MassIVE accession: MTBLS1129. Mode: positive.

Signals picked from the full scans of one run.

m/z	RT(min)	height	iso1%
590.426	6.77	8.7e3	30
331.262	6.77	6.4e3	-
239.966	6.77	5.4e3	-
494.323	6.77	2.5e4	20
255.945	6.78	6.4e3	-
82.014	6.78	4.5e3	-
546.400	6.79	8.6e3	28
272.936	6.79	4.1e3	-
536.371	6.79	2.1e4	-
677.338	6.79	6.1e3	41
272.933	6.79	4.5e3	-
534.391	6.80	1.3e4	27
512.307	6.80	6.9e3	27
560.380	6.80	5.2e3	33
264.640	6.80	4.7e3	-
603.529	6.80	4.5e3	-
502.372	6.80	5.7e3	26
413.272	6.80	4.9e3	-
507.327	6.81	4.7e3	-
265.253	6.81	7.4e3	21
463.302	6.81	5.9e3	-
339.220	6.81	5.7e3	-
380.248	6.81	5.6e3	21
239.966	6.81	5.3e3	-
759.572	6.82	4.0e3	-
419.276	6.83	6.6e3	24
400.273	6.84	5.7e3	-
313.272	6.84	4.5e3	-
375.249	6.84	6.2e3	21
490.263	6.85	1.5e4	-
447.217	6.85	1.5e4	18
360.362	6.85	9.7e3	25
470.233	6.85	4.4e3	-
452.530	6.85	2.0e4	-
280.300	6.85	6.8e3	18
491.258	6.85	4.2e3	-
346.269	6.86	4.0e3	-
450.356	6.86	2.1e4	23
428.585	6.86	1.8e4	-
239.966	6.86	4.8e3	-
496.377	6.87	8.5e3	24
516.352	6.87	5.4e3	31
494.359	6.87	1.8e4	22
477.226	6.88	8.8e3	-
505.225	6.88	5.6e3	-
504.305	6.88	2.3e4	-
260.638	6.88	2.0e4	39
520.274	6.88	1.1e4	-
330.244	6.88	6.0e3	-
440.373	6.89	5.6e3	30
229.142	6.89	4.2e3	-
608.321	6.90	6.7e3	41
490.330	6.91	1.9e4	22
229.139	6.93	4.8e3	-
225.911	6.94	1.0e4	-
115.963	6.94	8.1e3	-
184.002	6.94	6.9e3	-
450.290	6.94	4.6e3	-
312.360	6.94	4.4e3	-
788.609	6.95	5.6e3	-
239.966	6.96	4.7e3	-
400.379	6.96	4.1e3	-
478.328	6.96	1.6e4	22
217.104	6.96	6.0e3	-
309.203	6.97	8.8e3	-
185.114	6.97	6.1e3	-
343.286	6.97	5.9e3	-
413.269	6.97	5.4e3	23
480.404	7.00	8.7e3	-
441.188	7.00	9.3e3	25
425.426	7.00	4.5e3	-
198.940	7.01	1.4e4	-
231.909	7.01	1.0e4	-
101.950	7.01	9.7e3	-
280.098	7.01	7.4e3	-
319.194	7.01	6.6e3	-
151.034	7.01	6.0e3	-
448.291	7.02	9.0e3	-
893.563	7.02	4.7e3	-
403.230	7.02	4.5e3	-
566.275	7.02	2.1e4	32
780.551	7.02	2.0e4	38
421.271	7.02	1.8e4	24
867.542	7.02	1.3e4	44
583.266	7.02	7.3e3	-
302.615	7.02	7.0e3	-
804.548	7.02	6.8e3	-
588.258	7.02	6.8e3	-
399.217	7.02	6.3e3	-
798.538	7.02	6.2e3	38
550.389	7.02	5.2e3	-
760.927	7.02	4.6e3	92
271.980	7.02	4.6e3	-
605.248	7.02	4.3e3	-
518.255	7.03	1.7e4	-
483.945	7.03	1.3e4	-
273.166	7.03	1.2e4	-
500.244	7.03	9.8e3	-
261.650	7.03	9.5e3	33
520.775	7.03	8.5e3	-
290.140	7.03	8.4e3	-
512.284	7.03	7.0e3	62
832.580	7.03	6.2e3	40
279.612	7.03	4.9e3	-
459.217	7.03	4.2e3	-
495.238	7.03	4.0e3	-
310.310	7.03	2.5e4	21
963.640	7.03	1.6e4	47
504.537	7.03	1.6e4	-
502.296	7.03	1.2e4	-
464.536	7.03	1.0e4	-
985.611	7.03	7.3e3	66
494.315	7.03	6.8e3	-
493.811	7.03	6.6e3	25
252.649	7.03	4.4e3	52
940.532	7.03	4.1e3	52
261.653	7.04	1.1e4	30
273.670	7.04	6.8e3	-
514.333	7.05	1.1e4	72
788.616	7.05	8.0e3	-
541.293	7.05	7.4e3	54
531.308	7.05	6.7e3	55
370.365	7.05	5.6e3	26
526.023	7.05	1.8e4	-
546.779	7.05	1.6e4	-
646.278	7.05	1.6e4	45
184.072	7.05	1.0e4	-
177.956	7.05	4.2e3	-
552.328	7.05	4.2e3	69
631.329	7.06	2.3e4	24
282.673	7.06	1.6e4	-
530.376	7.06	9.5e3	-
294.188	7.06	7.9e3	44
332.625	7.06	5.6e3	34
323.637	7.06	1.2e4	31
592.346	7.06	7.4e3	37
614.336	7.06	6.5e3	30
626.304	7.06	5.7e3	25
303.191	7.06	5.5e3	43
554.333	7.06	5.2e3	56
535.360	7.06	4.9e3	95
311.162	7.06	4.9e3	-
290.669	7.07	2.4e4	31
625.314	7.07	1.1e4	-
512.417	7.07	5.1e3	27
735.416	7.07	8.0e3	44
315.648	7.07	4.7e3	-
788.608	7.08	7.6e3	-
442.388	7.08	7.5e3	28
143.958	7.08	5.4e3	-
468.391	7.08	5.6e3	-
355.282	7.09	5.6e3	34
475.280	7.10	8.5e3	-
429.321	7.10	5.2e3	26
217.104	7.11	6.1e3	-
143.995	7.11	6.4e3	-
385.290	7.11	5.8e3	-
165.988	7.12	8.9e3	-
530.319	7.13	9.0e3	26
297.240	7.13	4.9e3	-
490.331	7.13	4.2e3	-
339.289	7.13	7.5e3	-
273.646	7.13	5.0e3	-
367.316	7.13	4.4e3	-
229.139	7.14	5.0e3	-
403.284	7.14	4.8e3	28
412.777	7.15	5.8e3	-
371.765	7.15	5.1e3	-
572.368	7.15	1.7e4	28
294.672	7.15	1.1e4	34
450.315	7.16	6.2e3	23
504.342	7.16	4.6e3	27
577.520	7.17	4.1e3	-
472.363	7.17	4.1e3	-
399.769	7.18	1.4e4	45
706.524	7.18	4.8e3	47
285.221	7.21	1.0e4	20
359.150	7.21	1.0e4	25
325.202	7.21	6.5e3	-
354.288	7.21	5.0e3	-
509.303	7.21	4.4e3	-
267.210	7.21	4.0e3	-
528.317	7.21	4.6e3	-
832.580	7.22	9.1e3	42
549.298	7.22	7.2e3	-
283.137	7.22	6.7e3	-
448.317	7.22	1.2e4	-
550.282	7.22	1.2e4	37
705.587	7.22	9.2e3	-
477.314	7.22	6.2e3	57
463.260	7.22	5.2e3	-
778.536	7.22	5.2e3	40
450.330	7.22	5.0e3	-
632.430	7.22	4.1e3	58
445.268	7.23	2.0e4	19
522.249	7.23	1.9e4	27
867.543	7.23	1.8e4	45
312.326	7.23	1.3e4	21
484.250	7.23	1.1e4	-
798.539	7.23	9.6e3	37
253.652	7.23	9.4e3	-
467.938	7.23	8.5e3	-
969.592	7.23	8.3e3	45
502.262	7.23	8.2e3	19
488.538	7.23	8.1e3	-
392.287	7.23	7.9e3	-
261.643	7.23	7.7e3	-
893.556	7.23	6.9e3	49
752.518	7.23	6.6e3	-
388.392	7.23	5.8e3	-
766.569	7.23	5.1e3	-
824.554	7.23	4.0e3	38
282.635	7.24	1.5e4	-
534.301	7.24	8.0e3	36
567.277	7.24	6.3e3	-
572.262	7.24	5.0e3	36
282.140	7.24	4.6e3	-
751.397	7.24	4.4e3	-
341.305	7.24	1.8e4	21
564.262	7.24	1.3e4	29
392.292	7.24	8.6e3	-
733.402	7.25	6.2e3	46
273.663	7.25	4.9e3	-
812.612	7.25	4.5e3	-
379.282	7.25	4.5e3	-
274.673	7.26	9.5e3	-
401.269	7.26	4.1e3	-
104.106	7.26	1.6e4	-
485.112	7.27	1.9e4	41
445.116	7.27	4.1e3	39
282.277	7.27	4.6e3	-
518.320	7.27	4.2e3	-
494.319	7.27	4.0e3	-
496.339	7.28	2.3e4	20
482.420	7.28	2.3e4	29
317.177	7.28	1.0e4	23
560.370	7.28	5.9e3	31
317.181	7.29	1.0e4	23
335.152	7.29	6.0e3	27
538.386	7.29	1.5e4	26
508.304	7.30	1.5e4	-
751.412	7.31	1.4e4	-
265.650	7.31	6.4e3	-
217.104	7.31	6.3e3	-
812.615	7.31	4.3e3	-
514.326	7.31	2.3e4	-
354.289	7.31	4.9e3	-
492.572	7.31	4.2e3	-
577.519	7.31	4.2e3	-
125.084	7.32	8.6e3	-
340.393	7.32	6.6e3	-
515.339	7.32	5.5e3	-
263.237	7.33	1.2e4	-
142.977	7.33	7.6e3	-
245.224	7.33	5.3e3	-
337.273	7.33	1.0e4	-
377.265	7.33	1.0e4	23
439.235	7.33	7.0e3	25
355.283	7.33	6.7e3	35
536.408	7.34	2.5e4	-
326.305	7.34	6.2e3	-
558.386	7.34	5.7e3	-
534.390	7.34	5.4e3	26
229.142	7.37	5.6e3	-
214.917	7.37	4.1e3	-
184.984	7.37	9.0e3	-
344.260	7.37	4.8e3	17
149.081	7.38	4.6e3	-
143.958	7.39	6.9e3	-
472.362	7.39	5.0e3	-
665.465	7.40	6.5e3	-
744.580	7.40	5.6e3	-
217.104	7.40	7.1e3	-
494.320	7.40	5.2e3	-
496.339	7.41	2.6e4	19
735.415	7.41	6.7e3	43
504.344	7.41	4.8e3	-
478.328	7.41	1.0e4	-
518.321	7.41	5.4e3	-
538.386	7.43	2.5e4	27
514.327	7.43	1.4e4	-
494.354	7.43	6.4e3	-
515.345	7.43	4.0e3	-
560.376	7.43	9.3e3	-
560.369	7.44	8.6e3	29
730.530	7.44	7.4e3	36
493.321	7.45	2.1e4	-
526.427	7.45	4.0e3	33
536.409	7.46	1.2e4	-
351.217	7.46	1.9e4	31
293.226	7.46	1.1e4	25
435.181	7.46	9.0e3	26
752.522	7.46	7.3e3	42
329.577	7.46	6.1e3	-
766.568	7.46	5.7e3	-
834.599	7.46	5.5e3	-
794.593	7.46	4.8e3	38
540.344	7.46	4.8e3	33
247.167	7.46	4.4e3	-
383.165	7.47	6.7e3	26
805.552	7.47	4.2e3	-
747.606	7.47	4.1e3	-
383.278	7.47	4.1e3	-
709.496	7.47	4.0e3	-
502.326	7.48	6.1e3	34
562.424	7.49	1.3e4	-
378.297	7.49	5.7e3	-
679.416	7.49	5.5e3	44
332.332	7.51	1.2e4	-
241.884	7.51	7.2e3	-
151.033	7.51	6.8e3	-
310.310	7.51	6.7e3	-
319.194	7.51	4.3e3	-
256.263	7.52	1.4e4	19
229.142	7.52	5.5e3	-
133.063	7.52	4.6e3	-
343.286	7.52	1.3e4	12
255.232	7.54	6.0e3	-
219.210	7.54	1.3e4	19
311.151	7.54	1.3e4	26
352.176	7.54	1.2e4	20
238.222	7.54	6.6e3	-
334.204	7.54	5.3e3	-
385.346	7.54	5.0e3	30
318.226	7.54	4.7e3	-
293.178	7.54	4.1e3	-
755.492	7.55	4.7e3	-
735.670	7.56	2.0e4	-
742.778	7.56	1.4e4	-
714.737	7.56	2.3e4	-
473.416	7.56	1.8e4	-
377.185	7.56	1.7e4	46
721.189	7.56	1.7e4	-
159.076	7.56	1.6e4	-
796.545	7.56	1.0e4	41
804.401	7.56	9.6e3	-
753.364	7.56	8.9e3	45
378.183	7.56	8.2e3	43
325.138	7.56	8.0e3	-
360.210	7.56	7.5e3	56
529.255	7.56	6.8e3	29
456.181	7.56	6.7e3	-
484.434	7.57	9.5e3	36
510.449	7.58	6.1e3	33
757.376	7.58	4.3e3	37
327.219	7.58	2.4e4	-
259.166	7.58	1.8e4	-
207.137	7.58	1.2e4	-
603.533	7.58	1.0e4	38
627.533	7.58	1.0e4	-
411.181	7.58	7.6e3	26
209.152	7.58	4.0e3	-
235.169	7.59	2.4e4	-
327.215	7.59	2.3e4	33
118.064	7.59	2.2e4	-
746.598	7.59	1.9e4	-
782.851	7.59	1.8e4	-
766.570	7.59	1.8e4	29
850.555	7.59	1.8e4	40
669.417	7.59	1.7e4	34
359.165	7.59	1.6e4	18
687.389	7.59	1.2e4	40
605.550	7.59	1.0e4	38
717.683	7.59	1.0e4	-
343.788	7.59	6.6e3	-
128.061	7.59	6.6e3	-
245.227	7.59	6.6e3	-
769.580	7.59	6.4e3	-
203.179	7.59	5.9e3	-
770.609	7.59	5.8e3	39
115.053	7.59	5.7e3	-
876.574	7.59	5.5e3	50
223.167	7.59	5.3e3	-
249.185	7.59	4.9e3	-
131.085	7.59	4.9e3	-
135.116	7.59	4.6e3	-
755.377	7.59	4.4e3	-
177.163	7.59	4.3e3	-
813.683	7.59	4.2e3	-
191.179	7.59	4.2e3	-
675.432	7.59	4.2e3	42
625.519	7.59	4.1e3	-
772.614	7.59	8.1e3	38
245.224	7.59	6.0e3	-
365.160	7.59	5.9e3	-
633.522	7.59	5.2e3	-
728.581	7.59	4.9e3	-
417.199	7.59	4.4e3	-
792.567	7.59	4.3e3	-
502.328	7.61	8.3e3	27
740.484	7.61	4.8e3	-
425.286	7.62	1.6e4	23
313.272	7.62	9.1e3	19
166.104	7.63	4.0e3	-
149.081	7.64	5.0e3	-
460.281	7.64	4.6e3	-
143.956	7.64	4.3e3	-
343.286	7.65	1.4e4	-
369.210	7.66	1.6e4	22
313.256	7.66	8.9e3	-
